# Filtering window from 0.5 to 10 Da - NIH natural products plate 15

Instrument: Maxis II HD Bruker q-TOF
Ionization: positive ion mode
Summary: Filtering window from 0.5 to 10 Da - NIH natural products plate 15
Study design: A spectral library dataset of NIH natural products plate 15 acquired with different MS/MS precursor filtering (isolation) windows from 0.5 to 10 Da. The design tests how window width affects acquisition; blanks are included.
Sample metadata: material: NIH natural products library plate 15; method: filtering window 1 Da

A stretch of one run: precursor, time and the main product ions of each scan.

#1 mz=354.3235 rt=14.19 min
61.0098	8
75.0275	14
77.0053	15
79.0204	8
93.0382	10
95.0155	8
99.0618	19
101.0435	9
113.0782	23
115.0583	6
117.0742	24
125.1384	5
131.0883	19
141.1052	6
149.0992	7
295.2820	29
313.2936	50
331.3015	100

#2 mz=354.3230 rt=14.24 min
75.0268	9
77.0061	9
79.0218	8
89.0440	9
99.0616	28
101.0428	8
111.0616	7
113.0770	27
117.0733	30
121.0694	7
127.0922	8
131.0886	21
135.0882	5
147.0826	10
295.2820	40
313.2933	51
331.3019	100
354.3192	27

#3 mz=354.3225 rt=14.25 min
61.0099	5
77.0042	9
79.0357	4
89.0440	6
95.0167	12
99.0635	14
101.0399	5
103.0596	7
111.0597	6
113.0777	23
117.0715	11
121.0677	5
131.0904	18
147.0827	7
239.2172	5
295.2828	30
313.2908	76
331.3016	100

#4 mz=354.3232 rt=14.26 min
75.0260	12
77.0077	13
79.0163	6
93.0367	8
95.0161	6
99.0621	33
99.0808	6
101.0414	5
103.0556	6
113.0788	26
117.0755	24
131.0878	21
145.1044	7
147.0856	9
295.2820	41
313.2897	48
331.3018	100
354.3194	27

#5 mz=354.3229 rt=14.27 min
61.0102	6
75.0267	14
77.0044	9
83.0862	6
99.0619	29
101.0428	10
107.0500	11
113.0775	28
117.0733	13
127.0928	8
129.0716	6
131.0889	17
135.0847	5
147.0835	14
295.2823	25
313.2937	72
314.2928	7
331.3019	100

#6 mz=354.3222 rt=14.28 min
61.0094	14
75.0251	9
77.0044	15
93.0360	7
99.0617	16
113.0780	20
117.0726	20
121.0672	7
127.0935	7
129.0756	8
131.0880	13
135.0836	10
145.1058	8
295.2818	32
313.2914	52
331.3003	100
349.3103	8
354.3195	25

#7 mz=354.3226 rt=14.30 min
61.0121	7
77.0043	9
85.0465	7
89.0408	6
99.0633	16
101.0417	11
111.0637	6
113.0778	19
115.0577	8
117.0714	23
129.0727	6
131.0897	19
135.0878	6
149.0991	9
295.2808	27
313.2921	57
331.3019	100
332.2984	6

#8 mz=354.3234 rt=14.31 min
61.0116	7
75.0276	9
77.0048	13
95.0144	6
97.0466	9
99.0616	29
101.0408	6
113.0768	21
117.0729	16
127.0957	8
129.0714	7
131.0885	21
145.1032	11
147.0854	18
245.2256	7
295.2835	33
313.2918	58
331.3026	100

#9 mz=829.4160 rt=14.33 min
314.0854	7
336.1319	10
340.1132	7
341.1661	8
350.1430	9
352.1508	5
392.1920	7
416.1841	6
434.1913	14
490.2590	30
641.1945	8
647.2338	6
742.3099	7
757.3497	6
757.5083	5
771.3661	32
811.3856	15
829.4095	100

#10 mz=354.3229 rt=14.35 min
77.0058	19
95.0173	9
99.0629	19
101.0430	20
103.0582	6
111.0633	7
113.0788	24
117.0750	30
127.0960	7
129.0724	8
131.0891	16
145.1027	8
147.0809	9
243.2158	9
295.2881	20
313.2913	65
331.3033	100
354.3201	24

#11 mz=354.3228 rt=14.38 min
61.0110	13
75.0288	16
77.0066	15
89.0421	6
93.0372	6
97.1002	6
99.0634	17
101.0404	8
103.0570	7
111.0621	11
113.0780	33
117.0730	21
129.0763	10
131.0880	31
145.1072	6
295.2806	25
313.2934	66
331.3025	100

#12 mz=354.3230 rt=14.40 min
61.0112	9
75.0257	8
77.0066	13
89.0432	14
97.1029	8
99.0634	13
111.0619	8
113.0786	29
117.0727	28
127.0950	16
129.0759	7
131.0893	35
285.2581	10
295.2822	41
313.2913	65
314.2978	7
331.3033	100
332.2975	7

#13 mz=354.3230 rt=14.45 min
61.0110	9
75.0318	8
77.0041	11
79.0226	8
97.1015	8
99.0643	19
101.0428	7
113.0785	22
117.0723	26
127.0926	8
129.0718	10
131.0904	21
147.0824	9
295.2794	22
313.2917	54
331.3008	100
349.3133	8
354.3183	25

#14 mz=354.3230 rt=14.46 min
61.0104	12
75.0256	10
77.0052	14
79.0234	9
89.0404	12
95.0137	12
99.0616	29
101.0422	13
113.0761	14
117.0724	28
127.0941	14
129.0768	9
131.0899	52
295.2845	36
313.2924	67
331.3022	100
332.3059	9
354.3194	22

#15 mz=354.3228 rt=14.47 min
61.0117	15
75.0258	9
77.0060	17
93.0360	8
99.0619	27
101.0418	6
111.0606	9
113.0795	30
117.0738	27
127.0943	11
131.0891	17
145.1017	6
147.0843	7
295.2816	33
313.2921	69
331.3008	100
332.3011	7
349.3160	8

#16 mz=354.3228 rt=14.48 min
61.0117	10
75.0285	14
77.0065	6
79.0266	5
85.0462	10
89.0421	7
97.0474	7
99.0612	26
101.0427	7
113.0774	26
117.0730	24
129.0741	9
131.0876	21
147.0817	7
295.2814	36
313.2888	57
331.3017	100
332.3099	9

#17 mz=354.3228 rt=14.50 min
75.0266	9
77.0052	10
97.0458	4
99.0631	27
101.0418	16
113.0773	16
117.0733	20
127.0981	6
129.0710	6
131.0895	23
135.0827	7
147.0850	13
295.2809	21
313.2900	74
331.3022	100
332.2997	5
349.3128	5
354.3175	27

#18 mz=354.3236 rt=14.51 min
75.0244	9
77.0052	14
79.0214	7
85.1031	11
95.0154	7
99.0616	21
101.0423	12
111.0622	6
113.0772	23
117.0715	22
127.0938	6
129.0777	8
131.0887	25
147.0828	9
295.2800	25
313.2926	51
331.3019	100
349.3149	6

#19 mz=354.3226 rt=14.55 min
61.0134	8
75.0247	13
77.0071	11
85.0478	5
95.0161	5
99.0619	24
101.0415	12
103.0588	6
113.0785	15
117.0724	20
121.0679	8
127.0934	8
131.0909	17
147.0836	13
295.2798	26
313.2919	45
331.3009	100
354.3202	15

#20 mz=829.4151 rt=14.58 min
220.8679	5
284.0870	50
332.1750	5
340.1572	50
350.1686	5
351.1476	5
352.1544	58
354.1416	5
356.2057	6
366.1389	6
378.1745	4
380.1873	9
408.2151	52
420.0410	5
422.1917	100
423.1981	24
757.3515	7
829.4213	8

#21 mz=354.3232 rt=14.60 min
61.0107	15
75.0264	13
77.0065	22
99.0618	27
101.0406	12
103.0587	6
107.0523	7
113.0780	35
117.0709	25
127.0931	6
131.0895	41
145.1034	6
147.0858	15
295.2820	31
313.2917	68
314.2921	7
331.3031	100
332.3033	8

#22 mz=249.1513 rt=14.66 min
69.0694	12
95.0903	16
109.1000	16
115.9612	17
126.9695	10
149.9403	9
149.9671	9
150.9717	12
156.9877	9
157.9718	19
158.9841	11
166.9904	10
170.9178	11
189.0002	9
190.0025	100
193.2019	10
217.0530	11
231.0571	11

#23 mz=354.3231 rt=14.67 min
61.0116	8
75.0267	15
77.0060	10
89.0427	6
95.0155	5
99.0624	29
101.0409	8
103.0562	5
113.0798	23
117.0728	20
127.0930	8
129.0727	7
131.0896	20
147.0838	7
295.2808	26
313.2923	73
331.3022	100
354.3187	18

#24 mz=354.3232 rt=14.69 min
61.0127	7
75.0275	15
77.0068	8
95.0146	17
97.0456	10
99.0628	18
111.0610	11
113.0774	38
117.0740	20
121.0677	7
129.0743	9
131.0895	22
135.0825	7
147.0839	7
295.2823	30
313.2903	68
331.3032	100
354.3181	30

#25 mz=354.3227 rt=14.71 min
75.0264	9
77.0050	6
89.0418	10
97.1041	7
99.0626	14
101.0414	16
107.0562	8
111.0613	6
113.0782	31
117.0730	31
121.0698	7
127.0915	7
129.0739	9
131.0884	26
147.0831	16
295.2791	17
313.2942	62
331.3027	100

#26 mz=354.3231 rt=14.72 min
75.0271	18
77.0053	13
79.0220	7
95.0170	8
97.1036	7
99.0632	29
101.0417	8
113.0776	23
117.0729	24
127.0953	7
129.0722	11
131.0886	26
145.1049	9
147.0852	7
295.2816	25
313.2895	66
331.3017	100
354.3206	30

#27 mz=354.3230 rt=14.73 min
61.0107	8
75.0272	12
77.0059	12
89.0405	6
97.1026	7
99.0629	20
101.0416	10
113.0794	23
117.0730	24
127.0931	9
129.0721	9
131.0892	22
147.0835	7
295.2833	30
311.2892	5
313.2916	59
331.3034	100
354.3202	34

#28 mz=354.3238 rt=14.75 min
61.0115	6
75.0270	13
77.0054	10
79.0227	6
97.1002	8
99.0620	27
101.0432	12
113.0779	23
117.0746	17
127.0941	5
131.0888	21
147.0843	13
149.0968	7
295.2813	17
313.2944	52
331.3031	100
349.3121	5
354.3205	29

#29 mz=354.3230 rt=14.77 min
61.0117	17
75.0261	12
77.0059	15
79.0206	12
93.0370	7
99.0612	10
101.0423	11
111.0649	7
113.0776	29
117.0723	16
127.0941	11
129.0733	9
131.0894	34
145.1038	16
295.2808	24
313.2922	78
331.3021	100
332.3012	7

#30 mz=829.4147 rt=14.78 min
277.0771	8
340.1567	20
350.1392	8
352.1596	10
377.0662	10
392.1857	16
404.1829	8
434.2000	29
682.8225	9
684.2805	21
715.2977	100
739.3422	16
755.3201	47
756.3324	9
771.3417	10
773.3427	38
811.3921	14
811.4046	20

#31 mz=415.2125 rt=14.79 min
69.0696	2
387.1770	100
387.2314	4
387.6783	46
415.2076	26

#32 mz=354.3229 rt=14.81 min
61.0099	9
75.0269	19
77.0068	25
79.0210	14
89.0415	8
95.0156	13
99.0631	31
101.0420	8
111.0623	7
113.0792	23
117.0715	28
131.0889	18
147.0841	23
149.0979	9
295.2834	35
313.2924	76
331.3027	100
349.3088	7

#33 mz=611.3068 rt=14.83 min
199.0410	2
243.1025	22
244.1125	3
255.0969	3
257.1177	15
271.0982	3
295.1360	12
299.1651	100
300.1664	2
313.1430	13

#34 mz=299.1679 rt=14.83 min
95.0845	3
111.1213	3
123.1240	3
142.1338	3
179.1836	2
187.0378	2
201.0544	3
225.0892	2
233.7330	3
243.0989	64
257.1194	51
257.1649	2
257.9146	2
258.1183	4
258.2530	4
281.2855	3
285.0319	3
299.1646	100

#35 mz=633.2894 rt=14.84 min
197.9250	4
229.0943	4
277.0833	18
291.0947	4
321.1466	100
323.9665	2
335.1198	15
339.1613	10
633.2848	31

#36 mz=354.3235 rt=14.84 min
61.0104	14
75.0261	8
77.0047	25
79.0189	8
99.0617	22
101.0429	11
111.0624	6
113.0788	36
117.0746	25
129.0741	11
131.0890	40
135.0854	10
147.0836	9
163.1158	7
295.2793	35
313.2914	78
331.3031	100
349.3133	10

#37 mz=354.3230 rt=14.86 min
61.0115	12
75.0275	15
77.0068	13
79.0221	9
95.0174	7
99.0621	20
101.0418	15
113.0792	29
117.0742	12
129.0743	9
131.0884	22
145.1028	7
147.0828	7
295.2823	33
313.2932	80
331.3021	100
332.3070	9
354.3178	32

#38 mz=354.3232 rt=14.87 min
75.0248	16
77.0045	17
79.0209	11
87.0282	10
93.0362	11
97.0485	14
99.0626	23
101.0417	10
111.0639	10
113.0776	32
117.0732	38
127.0933	11
129.0737	13
131.0890	34
295.2823	37
313.2922	80
331.3040	100
354.3193	30

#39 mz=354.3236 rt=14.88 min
75.0259	7
77.0042	10
79.0217	11
85.0481	8
89.0415	6
93.0360	5
95.0169	9
99.0622	20
101.0420	7
111.0616	8
113.0774	12
117.0720	13
131.0899	24
147.0861	8
295.2814	21
313.2947	44
331.3024	100
332.3054	5

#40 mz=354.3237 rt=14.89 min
61.0107	7
75.0264	12
77.0052	11
89.0427	14
95.0172	7
99.0608	20
101.0396	7
113.0784	36
117.0735	28
127.0940	18
131.0899	32
147.0820	7
295.2823	37
311.2749	8
313.2929	78
331.3012	100
332.3032	8
354.3200	36

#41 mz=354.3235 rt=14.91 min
77.0062	8
79.0220	10
97.0471	7
99.0630	14
101.0426	15
111.0625	5
113.0793	28
115.0568	5
117.0724	27
121.0681	6
127.0950	10
129.0714	9
131.0896	26
147.0827	11
245.2296	6
295.2821	26
313.2908	53
331.3029	100

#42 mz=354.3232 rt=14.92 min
61.0119	8
75.0257	6
77.0057	13
95.0160	8
97.1016	8
99.0625	27
101.0419	12
103.0590	8
113.0771	32
117.0722	23
127.0937	16
131.0901	36
135.0849	8
147.0873	16
149.0969	11
295.2849	44
313.2919	67
331.3037	100

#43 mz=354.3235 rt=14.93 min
61.0112	7
75.0263	11
77.0066	13
79.0224	5
99.0634	42
101.0414	20
111.0633	9
113.0780	26
117.0717	23
127.0954	5
129.0713	6
131.0880	34
149.1005	5
295.2790	21
313.2912	74
331.3035	100
349.3102	6
354.3185	35

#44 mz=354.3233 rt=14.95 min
61.0117	9
75.0279	8
77.0057	17
79.0208	10
95.0160	10
99.0629	26
101.0454	8
111.0640	7
113.0773	17
117.0735	26
127.0930	9
131.0905	18
145.1047	8
147.0862	8
295.2820	29
313.2910	76
314.2931	8
331.3024	100

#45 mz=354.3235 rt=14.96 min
75.0267	9
77.0050	9
97.0471	7
99.0614	27
103.0592	6
107.0524	7
113.0788	23
117.0719	26
127.0956	10
131.0891	19
147.0847	7
295.2815	38
313.2911	70
314.2949	7
331.3017	100
331.3510	6
349.3137	9
354.3184	26

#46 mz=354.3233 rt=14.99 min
61.0126	12
75.0271	13
77.0054	24
89.0427	10
93.0386	12
97.0492	10
99.0621	20
101.0408	11
107.0531	11
111.0630	10
113.0769	34
117.0728	31
129.0749	12
131.0887	34
147.0828	18
295.2827	33
313.2921	79
331.3030	100

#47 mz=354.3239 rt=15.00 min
61.0124	10
75.0255	9
77.0062	12
79.0200	10
93.0353	5
95.0177	6
99.0621	25
101.0398	9
113.0774	22
117.0726	24
127.0942	8
129.0763	7
131.0890	20
147.0825	11
295.2848	27
313.2926	71
331.3012	100
332.3051	6

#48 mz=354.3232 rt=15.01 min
61.0119	6
75.0261	8
77.0063	14
85.0488	5
89.0432	9
95.0132	8
99.0642	14
101.0412	6
113.0783	23
117.0726	16
127.0923	7
129.0735	11
131.0886	22
145.1066	6
147.0850	13
295.2787	26
313.2930	66
331.3030	100

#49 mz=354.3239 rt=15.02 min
61.0114	7
75.0267	9
77.0064	11
89.0418	8
97.0469	6
99.0621	23
101.0435	7
111.0623	6
113.0781	30
115.0545	5
117.0733	21
127.0967	8
131.0912	26
145.1041	6
147.0828	7
295.2809	29
313.2915	47
331.3008	100

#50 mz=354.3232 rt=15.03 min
75.0274	15
77.0065	11
95.0174	9
97.0479	6
99.0634	13
101.0409	11
113.0776	26
117.0732	29
121.0667	6
127.0951	6
131.0883	20
147.0841	16
285.2611	6
295.2821	22
313.2919	64
331.3020	100
349.3088	6
354.3203	28

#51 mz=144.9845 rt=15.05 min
62.9293	3
103.9545	19
117.9611	8
121.9656	100
131.9606	28
144.9826	9

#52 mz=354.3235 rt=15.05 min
61.0114	9
77.0055	11
79.0211	16
93.0365	7
99.0617	31
101.0419	8
113.0784	26
117.0736	26
129.0726	8
131.0889	22
145.1049	8
147.0828	8
149.1016	7
285.2535	7
295.2824	32
313.2928	61
314.2943	7
331.3031	100

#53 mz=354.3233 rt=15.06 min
75.0277	11
77.0064	19
79.0221	12
89.0420	8
99.0626	27
101.0419	16
107.0513	8
113.0778	25
117.0720	26
127.0943	9
129.0753	11
131.0907	30
145.1051	12
147.0838	13
295.2808	30
313.2940	73
331.3027	100
349.3070	7

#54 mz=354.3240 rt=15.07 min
75.0272	10
77.0064	12
79.0196	5
95.0183	7
99.0625	19
101.0424	12
107.0517	7
113.0780	13
117.0734	33
127.0919	6
131.0887	24
135.0856	7
147.0807	7
149.1005	5
295.2821	30
313.2925	80
314.3029	6
331.3022	100

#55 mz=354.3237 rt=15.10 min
61.0128	6
75.0262	9
77.0050	12
79.0228	11
89.0452	9
99.0620	21
101.0433	13
113.0791	28
117.0728	16
127.0931	7
129.0727	10
131.0877	11
141.1087	8
145.1030	6
147.0830	10
295.2806	31
313.2911	57
331.3033	100

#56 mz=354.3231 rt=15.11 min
61.0104	10
75.0262	9
77.0068	10
85.0476	7
99.0623	23
101.0423	6
111.0622	5
111.1166	6
113.0775	22
117.0721	21
127.0939	8
129.0750	7
131.0886	21
145.1057	8
147.0857	14
295.2789	18
313.2923	72
331.3016	100

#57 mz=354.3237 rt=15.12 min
77.0039	9
79.0220	4
89.0413	5
97.0462	5
99.0638	14
101.0426	12
113.0774	18
117.0719	21
129.0753	7
131.0901	18
135.0852	5
145.1056	7
147.0841	6
295.2820	28
313.2931	69
331.3023	100
332.3033	5
349.3144	5

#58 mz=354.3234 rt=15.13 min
75.0251	13
77.0063	23
89.0431	6
99.0627	31
101.0411	6
111.0625	8
113.0776	34
117.0729	27
127.0913	7
129.0736	8
131.0893	34
135.0832	9
147.0835	9
295.2809	38
313.2925	80
331.3034	100
332.2980	9
354.3182	26

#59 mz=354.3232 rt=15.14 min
61.0108	12
77.0062	12
85.1020	9
99.0625	21
101.0421	14
103.0572	7
111.0637	8
113.0783	24
117.0739	35
127.0946	7
131.0897	30
135.0890	8
147.0842	15
149.0937	7
295.2782	30
313.2928	70
331.3034	100
354.3181	30

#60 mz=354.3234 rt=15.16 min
75.0255	8
77.0057	14
95.0153	7
97.0451	6
97.1008	8
99.0623	21
113.0791	24
117.0735	20
127.0942	9
131.0885	22
145.1057	8
147.0847	14
149.0998	6
295.2852	22
313.2917	73
331.3025	100
332.3072	7
349.3135	6
